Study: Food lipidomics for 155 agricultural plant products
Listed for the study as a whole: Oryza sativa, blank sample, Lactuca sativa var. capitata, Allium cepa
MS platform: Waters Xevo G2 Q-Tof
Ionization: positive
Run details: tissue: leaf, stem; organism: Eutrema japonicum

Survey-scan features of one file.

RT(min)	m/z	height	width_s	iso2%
7.61	710.655	9.2e2	7	-
7.61	738.638	6.1e2	3	-
7.61	713.484	3.8e2	10	-
7.61	155.117	3.1e2	17	-
7.63	170.133	6.3e2	8	-
7.63	907.739	5.0e2	7	-
7.64	906.760	1.0e3	10	-
7.64	943.796	7.4e2	8	-
7.64	940.777	5.4e2	8	-
7.64	756.559	4.3e2	14	-
7.64	596.485	3.2e2	3	-
7.66	889.669	1.1e3	9	-
7.66	953.815	5.0e2	5	-
7.66	139.126	4.8e2	13	-
7.69	188.958	1.2e3	14	-
7.69	689.495	1.1e3	22	-
7.69	925.791	1.0e3	6	-
7.69	581.440	9.6e2	13	-
7.69	716.517	7.5e2	20	-
7.69	444.372	7.0e2	22	-
7.69	970.809	5.5e2	10	-
7.69	183.151	4.6e2	26	-
7.69	536.374	3.3e2	12	-
7.69	760.594	2.9e2	4	-
7.72	712.495	1.1e3	24	-
7.72	1024.857	1.0e3	9	-
7.72	939.770	8.6e2	13	-
7.72	697.489	6.8e2	6	-
7.72	573.490	6.2e2	10	-
7.72	968.805	5.2e2	9	-
7.72	596.477	3.4e2	6	-
7.74	964.814	1.3e3	8	-
7.74	894.619	1.3e3	11	-
7.74	895.656	1.2e3	8	-
7.74	190.958	6.6e2	24	-
7.74	982.814	6.3e2	10	-
7.74	671.467	5.2e2	24	-
7.74	391.260	4.5e2	12	-
7.74	968.768	4.5e2	10	-
7.74	983.834	2.9e2	10	-
